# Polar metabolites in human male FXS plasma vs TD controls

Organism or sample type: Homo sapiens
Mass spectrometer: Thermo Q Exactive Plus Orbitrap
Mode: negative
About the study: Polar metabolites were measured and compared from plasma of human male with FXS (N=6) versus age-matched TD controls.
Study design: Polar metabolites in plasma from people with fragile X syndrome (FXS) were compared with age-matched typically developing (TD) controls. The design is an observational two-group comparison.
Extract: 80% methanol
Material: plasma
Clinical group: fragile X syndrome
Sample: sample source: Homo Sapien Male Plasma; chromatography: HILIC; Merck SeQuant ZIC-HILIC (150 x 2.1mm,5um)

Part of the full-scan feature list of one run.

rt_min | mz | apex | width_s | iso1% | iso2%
10.09 | 203.057 | 8.5e4 | 14 | - | -
10.09 | 151.062 | 7.7e4 | 12 | - | -
10.09 | 162.030 | 7.5e4 | 16 | - | -
10.09 | 177.041 | 7.3e4 | 6 | - | -
10.09 | 294.179 | 6.9e4 | 90 | - | -
10.12 | 188.057 | 1.6e5 | 13 | - | -
10.12 | 203.093 | 1.1e5 | 13 | - | -
10.12 | 135.019 | 8.7e4 | 9 | - | -
10.12 | 188.093 | 8.0e4 | 7 | - | -
10.12 | 193.090 | 7.0e4 | 79 | - | -
10.12 | 180.077 | 6.7e4 | 12 | - | -
10.14 | 74.992 | 2.0e5 | 50 | - | -
10.17 | 177.077 | 2.1e5 | 14 | - | -
10.17 | 211.073 | 1.0e5 | 14 | - | -
10.17 | 213.078 | 8.0e4 | 10 | - | -
10.17 | 141.066 | 7.5e4 | 16 | - | -
10.17 | 132.019 | 7.1e4 | 17 | - | -
10.17 | 140.046 | 6.4e4 | 9 | - | -
10.19 | 78.958 | 6.6e5 | 19 | - | -
10.19 | 156.056 | 1.3e5 | 13 | - | -
10.19 | 119.060 | 1.3e5 | 24 | - | -
10.19 | 165.077 | 9.5e4 | 14 | - | -
10.19 | 175.954 | 7.6e4 | 26 | - | -
10.19 | 220.101 | 7.2e4 | 10 | - | -
10.19 | 303.084 | 1.7e5 | 10 | 9 | -
10.21 | 113.023 | 6.2e5 | 12 | - | -
10.21 | 172.949 | 1.1e5 | 10 | - | -
10.21 | 238.128 | 1.1e5 | 71 | - | -
10.24 | 133.051 | 4.0e5 | 4 | - | -
10.24 | 285.073 | 1.0e5 | 10 | - | -
10.24 | 367.028 | 8.6e4 | 10 | 15 | -
10.24 | 447.063 | 7.8e4 | 12 | 18 | -
10.24 | 172.951 | 6.8e4 | 6 | - | -
10.24 | 84.942 | 6.5e4 | 19 | - | -
10.24 | 275.089 | 6.4e4 | 10 | - | -
10.24 | 166.050 | 6.4e4 | 36 | - | -
10.26 | 237.091 | 2.3e5 | 6 | - | -
10.26 | 94.003 | 1.2e5 | 6 | - | -
10.29 | 368.059 | 4.5e5 | 10 | 18 | 9
10.29 | 209.030 | 3.0e5 | 13 | - | -
10.29 | 118.997 | 8.7e4 | 13 | - | -
10.33 | 149.008 | 1.4e5 | 12 | - | -
10.33 | 235.953 | 9.3e4 | 19 | - | -
10.33 | 200.968 | 8.7e4 | 12 | - | -
10.33 | 134.960 | 6.6e4 | 46 | - | -
10.36 | 136.006 | 3.1e5 | 13 | - | -
10.38 | 91.029 | 5.1e5 | 6 | - | -
10.38 | 289.068 | 8.7e4 | 23 | - | -
10.38 | 112.936 | 8.4e4 | 14 | - | -
10.38 | 246.992 | 7.9e4 | 16 | - | -
10.38 | 136.039 | 7.4e4 | 61 | - | -
10.38 | 78.973 | 7.2e4 | 33 | - | -
10.38 | 153.030 | 6.9e4 | 20 | - | -
10.41 | 80.964 | 5.8e5 | 6 | - | -
10.41 | 133.051 | 2.3e5 | 10 | - | -
10.41 | 138.030 | 9.4e4 | 4 | - | -
10.41 | 99.044 | 8.1e4 | 53 | - | -
10.43 | 95.012 | 6.8e4 | 10 | - | -
10.45 | 94.976 | 1.8e5 | 7 | - | -
10.45 | 221.154 | 7.4e4 | 108 | - | -
10.48 | 146.045 | 2.0e5 | 17 | - | -
10.48 | 274.141 | 9.2e4 | 9 | - | -
10.48 | 196.928 | 7.7e4 | 20 | - | -
10.48 | 261.008 | 7.0e4 | 13 | - | -
10.50 | 78.966 | 3.3e5 | 14 | - | -
10.50 | 168.980 | 1.4e5 | 12 | - | -
10.53 | 91.029 | 7.8e5 | 10 | - | -
10.53 | 80.964 | 5.0e5 | 23 | - | -
10.55 | 157.051 | 7.2e5 | 17 | - | -
10.55 | 186.078 | 4.9e5 | 16 | - | -
10.55 | 189.077 | 3.5e5 | 17 | - | -
10.55 | 198.078 | 3.1e5 | 16 | - | -
10.55 | 172.062 | 3.0e5 | 17 | - | -
10.55 | 119.024 | 2.5e5 | 23 | - | -
10.55 | 177.077 | 2.5e5 | 16 | - | -
10.55 | 187.062 | 2.5e5 | 17 | - | -
10.55 | 116.024 | 2.0e5 | 25 | - | -
10.55 | 158.046 | 1.9e5 | 16 | - | -
10.55 | 205.035 | 1.9e5 | 23 | - | -
10.55 | 210.078 | 1.8e5 | 29 | - | -
10.55 | 201.078 | 1.5e5 | 25 | - | -
10.55 | 174.067 | 1.4e5 | 14 | - | -
10.55 | 183.067 | 1.3e5 | 16 | - | -
10.55 | 158.035 | 1.3e5 | 14 | - | -
10.55 | 176.046 | 1.0e5 | 12 | - | -
10.55 | 134.972 | 9.4e4 | 48 | - | -
10.55 | 164.082 | 9.2e4 | 29 | - | -
10.55 | 162.030 | 8.6e4 | 9 | - | -
10.55 | 185.046 | 8.5e4 | 20 | - | -
10.55 | 177.041 | 7.9e4 | 12 | - | -
10.55 | 176.082 | 7.5e4 | 14 | - | -
10.55 | 174.041 | 6.8e4 | 13 | - | -
10.57 | 133.051 | 7.5e5 | 17 | - | -
10.57 | 130.040 | 7.4e5 | 17 | - | -
10.57 | 120.056 | 6.8e5 | 25 | - | -
10.57 | 171.067 | 6.4e5 | 17 | - | -
10.57 | 133.040 | 3.4e5 | 16 | - | -
10.57 | 149.046 | 3.1e5 | 23 | - | -
10.57 | 144.056 | 3.1e5 | 17 | - | -
10.57 | 160.051 | 3.0e5 | 17 | - | -
10.57 | 146.071 | 2.6e5 | 17 | - | -
10.57 | 214.073 | 2.0e5 | 19 | - | -
10.57 | 213.089 | 2.0e5 | 17 | - | -
10.57 | 225.089 | 1.9e5 | 3 | - | -
10.57 | 119.060 | 1.7e5 | 14 | - | -
10.57 | 228.089 | 1.6e5 | 8 | - | -
10.57 | 89.013 | 1.6e5 | 10 | - | -
10.57 | 185.082 | 1.6e5 | 17 | - | -
10.57 | 200.094 | 1.5e5 | 14 | - | -
10.57 | 196.062 | 1.5e5 | 17 | - | -
10.57 | 188.057 | 1.5e5 | 22 | - | -
10.57 | 211.073 | 1.4e5 | 17 | - | -
10.57 | 212.094 | 1.4e5 | 16 | - | -
10.57 | 191.057 | 1.4e5 | 14 | - | -
10.57 | 156.056 | 1.4e5 | 16 | - | -
10.57 | 199.073 | 1.3e5 | 14 | - | -
10.57 | 142.040 | 1.3e5 | 14 | - | -
10.57 | 243.100 | 1.3e5 | 3 | - | -
10.57 | 178.061 | 1.2e5 | 23 | - | -
10.57 | 226.073 | 1.2e5 | 3 | - | -
10.57 | 230.105 | 1.1e5 | 6 | - | -
10.57 | 158.071 | 1.1e5 | 17 | - | -
10.57 | 191.093 | 1.1e5 | 17 | - | -
10.57 | 240.089 | 1.1e5 | 4 | - | -
10.57 | 213.078 | 9.9e4 | 14 | - | -
10.57 | 135.019 | 9.8e4 | 14 | - | -
10.57 | 149.035 | 9.4e4 | 14 | - | -
10.57 | 215.093 | 8.6e4 | 12 | - | -
10.57 | 269.116 | 8.6e4 | 4 | - | -
10.57 | 217.072 | 8.2e4 | 16 | - | -
10.57 | 151.061 | 8.2e4 | 7 | - | -
10.57 | 147.055 | 8.0e4 | 17 | - | -
10.60 | 236.023 | 1.1e5 | 10 | - | -
10.60 | 273.073 | 3.8e5 | 13 | 14 | -
10.62 | 148.051 | 7.3e5 | 19 | - | -
10.62 | 166.061 | 1.5e5 | 17 | - | -
10.62 | 96.055 | 1.2e5 | 17 | - | -
10.62 | 162.078 | 1.0e5 | 16 | - | -
10.62 | 135.067 | 1.0e5 | 16 | - | -
10.62 | 72.992 | 8.5e4 | 17 | - | -
10.65 | 121.040 | 7.1e5 | 49 | - | -
10.65 | 165.040 | 3.0e5 | 23 | - | -
10.65 | 165.077 | 8.5e4 | 14 | - | -
10.65 | 258.987 | 8.5e4 | 25 | - | -
10.65 | 99.044 | 7.7e4 | 10 | - | -
10.65 | 153.030 | 7.5e4 | 7 | - | -
10.65 | 124.006 | 7.0e4 | 10 | - | -
10.65 | 126.019 | 6.9e4 | 23 | - | -
10.67 | 101.023 | 7.0e5 | 22 | - | -
10.67 | 288.950 | 4.1e5 | 10 | - | -
10.67 | 161.082 | 1.1e5 | 22 | - | -
10.67 | 203.056 | 1.1e5 | 25 | - | -
10.67 | 287.954 | 1.0e5 | 12 | - | -
10.67 | 328.925 | 8.1e4 | 111 | - | -
10.67 | 94.950 | 7.3e4 | 7 | - | -
10.69 | 136.051 | 6.1e5 | 23 | - | -
10.69 | 159.067 | 5.1e5 | 25 | - | -
10.69 | 175.062 | 4.4e5 | 25 | - | -
10.69 | 108.019 | 4.3e5 | 23 | - | -
10.69 | 173.082 | 2.3e5 | 17 | - | -
10.69 | 190.073 | 2.0e5 | 25 | - | -
10.69 | 108.056 | 1.7e5 | 14 | - | -
10.69 | 111.055 | 1.5e5 | 17 | - | -
10.69 | 418.909 | 1.1e5 | 9 | 27 | -
10.69 | 203.093 | 1.1e5 | 14 | - | -
10.69 | 132.019 | 1.1e5 | 22 | - | -
10.69 | 204.089 | 9.5e4 | 17 | - | -
10.69 | 366.927 | 9.3e4 | 10 | 12 | -
10.69 | 210.972 | 7.5e4 | 10 | - | -
10.72 | 340.931 | 2.5e5 | 10 | - | -
10.74 | 131.034 | 7.2e5 | 10 | - | -
10.74 | 93.033 | 5.9e5 | 36 | - | -
10.74 | 351.057 | 3.8e5 | 7 | 13 | 2
10.74 | 137.940 | 2.6e5 | 10 | - | -
10.74 | 94.977 | 1.4e5 | 7 | - | -
10.75 | 426.880 | 1.3e5 | 6 | 25 | 25
10.75 | 259.013 | 1.2e5 | 10 | - | -
10.77 | 348.903 | 7.8e5 | 7 | 13 | 11
10.77 | 75.007 | 5.2e5 | 33 | - | -
10.77 | 94.992 | 2.1e5 | 10 | - | -
10.77 | 248.080 | 9.6e4 | 6 | 39 | -
10.77 | 259.057 | 9.5e4 | 7 | - | -
10.77 | 271.925 | 9.3e4 | 13 | - | -
10.79 | 98.963 | 5.5e5 | 6 | - | -
10.79 | 133.051 | 4.9e5 | 7 | - | -
10.79 | 147.067 | 4.2e5 | 25 | - | -
10.79 | 124.051 | 3.9e5 | 23 | - | -
10.79 | 330.892 | 3.9e5 | 13 | 14 | 12
10.79 | 96.955 | 3.9e5 | 10 | - | -
10.79 | 146.035 | 3.3e5 | 6 | - | -
10.79 | 79.956 | 3.0e5 | 4 | - | -
10.79 | 173.046 | 3.0e5 | 6 | - | -
10.79 | 138.066 | 2.1e5 | 23 | - | -
10.79 | 94.003 | 2.1e5 | 7 | - | -
10.79 | 123.019 | 1.9e5 | 22 | - | -
10.79 | 152.046 | 1.8e5 | 6 | - | -
10.79 | 120.019 | 1.8e5 | 22 | - | -
10.79 | 138.030 | 1.6e5 | 6 | - | -
10.79 | 96.928 | 1.4e5 | 9 | - | -
10.79 | 146.054 | 1.3e5 | 6 | - | -
10.79 | 169.051 | 1.3e5 | 6 | - | -
10.79 | 183.067 | 1.3e5 | 6 | - | -
10.79 | 108.055 | 1.2e5 | 6 | - | -
10.79 | 191.057 | 1.2e5 | 6 | - | -
10.79 | 200.094 | 1.2e5 | 6 | - | -
10.79 | 229.083 | 1.1e5 | 12 | - | -
10.79 | 272.922 | 1.1e5 | 6 | - | -
10.79 | 140.046 | 1.1e5 | 4 | - | -
10.79 | 205.073 | 1.1e5 | 6 | - | -
10.79 | 161.082 | 1.1e5 | 7 | - | -
10.79 | 212.094 | 1.0e5 | 6 | - | -
10.79 | 365.019 | 1.0e5 | 9 | 11 | -
10.79 | 142.040 | 9.0e4 | 4 | - | -
10.79 | 203.093 | 8.8e4 | 4 | - | -
10.79 | 199.073 | 8.7e4 | 6 | - | -
10.79 | 162.077 | 8.4e4 | 6 | - | -
10.79 | 223.073 | 7.8e4 | 5 | - | -
10.79 | 408.870 | 6.7e4 | 13 | 19 | 16
10.79 | 227.105 | 6.6e4 | 14 | - | -
10.81 | 291.084 | 7.3e5 | 14 | - | -
10.81 | 97.958 | 6.2e5 | 12 | - | -
10.81 | 254.911 | 4.2e5 | 10 | - | -
10.81 | 253.914 | 4.2e5 | 12 | 22 | -
10.81 | 135.030 | 1.6e5 | 20 | - | -
10.81 | 188.057 | 1.5e5 | 7 | - | -
10.81 | 103.998 | 7.6e4 | 40 | - | -
10.82 | 389.051 | 3.3e5 | 10 | 12 | 3
10.84 | 176.933 | 6.0e5 | 10 | - | -
10.84 | 175.936 | 5.6e5 | 10 | - | -
10.84 | 138.970 | 5.0e5 | 12 | - | -
10.84 | 254.982 | 2.9e5 | 13 | - | -
10.84 | 336.859 | 1.8e5 | 10 | - | -
10.84 | 176.941 | 1.7e5 | 9 | - | -
10.84 | 196.931 | 1.3e5 | 9 | - | -
10.84 | 238.891 | 9.2e4 | 13 | - | -
10.84 | 152.917 | 7.8e4 | 16 | - | -
10.84 | 136.939 | 7.0e4 | 13 | - | -
10.84 | 236.884 | 1.3e5 | 7 | - | -
10.86 | 196.923 | 7.2e5 | 9 | - | -
10.86 | 176.916 | 1.6e5 | 7 | - | -
10.86 | 195.926 | 1.5e5 | 9 | - | -
10.86 | 314.863 | 1.3e5 | 9 | 9 | 15
10.86 | 292.087 | 7.8e4 | 13 | - | -
10.89 | 330.842 | 1.3e5 | 9 | - | -
10.89 | 254.894 | 9.4e4 | 7 | - | -
10.89 | 218.905 | 8.5e4 | 10 | - | -
10.89 | 456.808 | 6.5e4 | 9 | - | -
10.89 | 97.180 | 6.4e4 | 17 | - | -
10.91 | 91.029 | 4.9e5 | 6 | - | -
10.91 | 133.051 | 2.9e5 | 6 | - | -
10.93 | 118.941 | 2.8e5 | 17 | - | -
10.93 | 96.055 | 7.7e4 | 9 | - | -
10.96 | 372.971 | 7.5e5 | 6 | 15 | 5
10.96 | 113.023 | 6.3e5 | 59 | - | -
10.96 | 294.994 | 4.9e5 | 12 | 6 | -
10.96 | 133.051 | 3.4e5 | 6 | - | -
10.96 | 371.975 | 2.0e5 | 6 | - | -
10.96 | 293.998 | 1.3e5 | 11 | - | -
10.96 | 216.981 | 1.3e5 | 16 | - | -
10.96 | 250.987 | 7.8e4 | 7 | - | -
10.96 | 450.949 | 1.1e5 | 5 | 22 | -
10.98 | 174.946 | 2.9e5 | 98 | - | -
10.98 | 147.029 | 2.2e5 | 17 | - | -
10.98 | 94.976 | 1.6e5 | 13 | - | -
10.98 | 234.914 | 1.6e5 | 33 | - | -
10.98 | 130.997 | 1.3e5 | 9 | - | -
10.98 | 135.019 | 8.0e4 | 7 | - | -
10.98 | 274.897 | 7.6e4 | 9 | - | -
10.98 | 154.998 | 7.1e4 | 7 | - | -
10.99 | 502.930 | 2.2e5 | 7 | 28 | 14
11.01 | 107.035 | 7.2e5 | 6 | - | -
11.01 | 252.924 | 1.6e5 | 27 | - | -
11.03 | 96.968 | 7.4e5 | 10 | - | -
11.03 | 75.007 | 5.2e5 | 4 | - | -
11.03 | 231.000 | 8.6e4 | 6 | - | -
11.03 | 336.899 | 8.0e4 | 29 | - | -
11.03 | 194.027 | 6.6e4 | 10 | - | -
11.05 | 94.003 | 1.4e5 | 9 | - | -
11.05 | 164.071 | 7.0e4 | 100 | - | -
11.05 | 134.959 | 7.0e4 | 33 | - | -
11.05 | 139.039 | 6.8e4 | 22 | - | -
11.08 | 93.033 | 5.6e5 | 16 | - | -
11.08 | 158.035 | 8.4e4 | 7 | - | -
11.08 | 103.002 | 7.5e4 | 98 | - | -
11.08 | 191.044 | 6.5e4 | 6 | - | -
11.10 | 133.051 | 3.4e5 | 10 | - | -
11.10 | 156.056 | 9.4e4 | 6 | - | -
11.10 | 175.024 | 8.4e4 | 13 | - | -
11.10 | 205.072 | 7.5e4 | 6 | - | -
11.10 | 212.989 | 7.0e4 | 13 | - | -
11.10 | 84.942 | 6.9e4 | 13 | - | -
11.13 | 91.029 | 5.7e5 | 10 | - | -
11.13 | 94.992 | 2.7e5 | 12 | - | -
11.13 | 165.077 | 6.6e4 | 7 | - | -
11.13 | 158.126 | 6.6e4 | 13 | - | -
11.13 | 199.073 | 6.5e4 | 9 | - | -
11.15 | 101.023 | 6.3e5 | 7 | - | -
11.15 | 210.931 | 3.9e5 | 29 | - | -
11.15 | 209.934 | 9.1e4 | 29 | - | -
11.20 | 172.965 | 8.4e4 | 7 | - | -
11.25 | 94.992 | 2.5e5 | 6 | - | -
11.27 | 212.094 | 1.4e5 | 26 | - | -
11.27 | 162.078 | 1.3e5 | 25 | - | -
11.27 | 162.030 | 8.8e4 | 38 | - | -
11.27 | 170.046 | 8.0e4 | 10 | - | -
11.27 | 213.078 | 7.4e4 | 42 | - | -
11.27 | 167.057 | 7.1e4 | 23 | - | -
11.27 | 188.093 | 6.5e4 | 25 | - | -
11.30 | 121.040 | 6.7e5 | 12 | - | -
11.30 | 116.024 | 1.9e5 | 41 | - | -
11.30 | 205.073 | 1.2e5 | 25 | - | -
11.30 | 211.073 | 9.7e4 | 25 | - | -
11.30 | 191.093 | 9.4e4 | 27 | - | -
11.30 | 185.046 | 6.9e4 | 48 | - | -
11.30 | 212.057 | 6.7e4 | 6 | - | -
11.30 | 115.029 | 6.6e4 | 17 | - | -
11.30 | 153.030 | 6.5e4 | 25 | - | -
11.32 | 133.051 | 6.0e5 | 9 | - | -
11.32 | 101.023 | 5.9e5 | 9 | - | -
11.32 | 159.067 | 5.3e5 | 26 | - | -
11.32 | 108.019 | 4.6e5 | 36 | - | -
11.32 | 124.051 | 3.9e5 | 36 | - | -
11.32 | 147.067 | 3.8e5 | 38 | - | -
11.32 | 149.046 | 3.3e5 | 32 | - | -
11.32 | 187.062 | 2.8e5 | 38 | - | -
11.32 | 119.024 | 2.7e5 | 39 | - | -
11.32 | 202.073 | 2.5e5 | 26 | - | -
11.32 | 146.035 | 2.2e5 | 38 | - | -
11.32 | 94.003 | 2.0e5 | 9 | - | -
11.32 | 214.073 | 1.9e5 | 17 | - | -
11.32 | 158.046 | 1.7e5 | 26 | - | -
11.32 | 120.019 | 1.5e5 | 36 | - | -
11.32 | 191.057 | 1.4e5 | 26 | - | -
11.32 | 134.071 | 1.4e5 | 26 | - | -
11.32 | 174.066 | 1.4e5 | 48 | - | -
11.32 | 146.054 | 1.2e5 | 27 | - | -
11.32 | 203.093 | 1.1e5 | 17 | - | -
11.32 | 158.071 | 1.1e5 | 19 | - | -
11.32 | 165.077 | 1.1e5 | 26 | - | -
11.32 | 204.089 | 9.9e4 | 39 | - | -
11.32 | 258.992 | 9.4e4 | 14 | - | -
11.32 | 199.062 | 9.3e4 | 39 | - | -
11.32 | 149.035 | 9.3e4 | 12 | - | -
11.32 | 176.046 | 9.2e4 | 38 | - | -
11.32 | 177.041 | 8.8e4 | 25 | - | -
11.32 | 117.045 | 8.2e4 | 6 | - | -
11.32 | 104.024 | 8.2e4 | 6 | - | -
11.32 | 217.073 | 7.8e4 | 14 | - | -
11.32 | 72.992 | 7.3e4 | 54 | - | -
11.32 | 155.045 | 7.1e4 | 6 | - | -
11.32 | 126.019 | 6.8e4 | 41 | - | -
11.32 | 154.965 | 6.7e4 | 14 | - | -
11.32 | 170.081 | 6.6e4 | 27 | - | -
11.34 | 237.091 | 1.4e5 | 38 | 7 | -
11.34 | 191.010 | 7.3e4 | 7 | - | -
11.37 | 172.949 | 9.7e4 | 13 | - | -
11.39 | 154.998 | 8.2e4 | 13 | - | -
11.39 | 248.080 | 8.0e4 | 3 | - | -
11.39 | 141.066 | 7.3e4 | 33 | - | -
11.42 | 129.031 | 1.8e5 | 123 | - | -
11.42 | 172.969 | 1.0e5 | 71 | - | -
11.44 | 131.035 | 5.8e5 | 10 | - | -
11.44 | 171.067 | 5.5e5 | 39 | - | -
11.44 | 133.051 | 5.0e5 | 14 | - | -
11.44 | 94.976 | 1.9e5 | 17 | - | -
11.44 | 196.062 | 1.5e5 | 25 | - | -
11.44 | 158.035 | 1.3e5 | 23 | - | -
11.44 | 89.013 | 1.2e5 | 17 | - | -
11.44 | 156.056 | 1.0e5 | 26 | - | -
11.44 | 199.073 | 8.4e4 | 23 | - | -
11.44 | 142.040 | 8.0e4 | 16 | - | -
11.44 | 172.051 | 7.6e4 | 14 | - | -
11.44 | 182.046 | 6.8e4 | 36 | - | -
11.44 | 95.012 | 6.8e4 | 9 | - | -
11.46 | 94.982 | 2.0e5 | 10 | - | -
11.46 | 176.082 | 6.8e4 | 13 | - | -
11.49 | 78.958 | 4.1e5 | 195 | - | -
11.49 | 305.048 | 3.7e5 | 17 | 10 | -
11.49 | 285.155 | 1.2e5 | 15 | 10 | -
11.49 | 151.062 | 6.6e4 | 23 | - | -
11.59 | 172.965 | 1.0e5 | 6 | - | -
11.61 | 113.023 | 5.9e5 | 16 | - | -
11.61 | 172.969 | 1.0e5 | 7 | - | -
11.63 | 95.012 | 7.4e4 | 10 | - | -
11.66 | 94.992 | 2.7e5 | 9 | - | -
11.66 | 246.992 | 2.3e5 | 13 | - | -
11.68 | 93.033 | 5.9e5 | 180 | - | -
11.71 | 133.051 | 3.7e5 | 6 | - | -
11.75 | 172.950 | 1.1e5 | 13 | - | -
11.75 | 78.973 | 6.8e4 | 259 | - | -
11.78 | 76.003 | 9.0e4 | 7 | - | -
11.78 | 140.045 | 8.4e4 | 10 | - | -
11.80 | 133.051 | 3.3e5 | 7 | - | -
11.80 | 239.871 | 1.9e5 | 15 | - | -
11.80 | 316.848 | 1.1e5 | 16 | - | -
11.80 | 172.969 | 9.6e4 | 6 | - | -
11.80 | 312.850 | 7.9e4 | 14 | - | -
11.80 | 106.980 | 7.7e4 | 39 | - | -
11.80 | 118.050 | 7.4e4 | 72 | - | -
11.80 | 165.077 | 7.0e4 | 14 | - | -
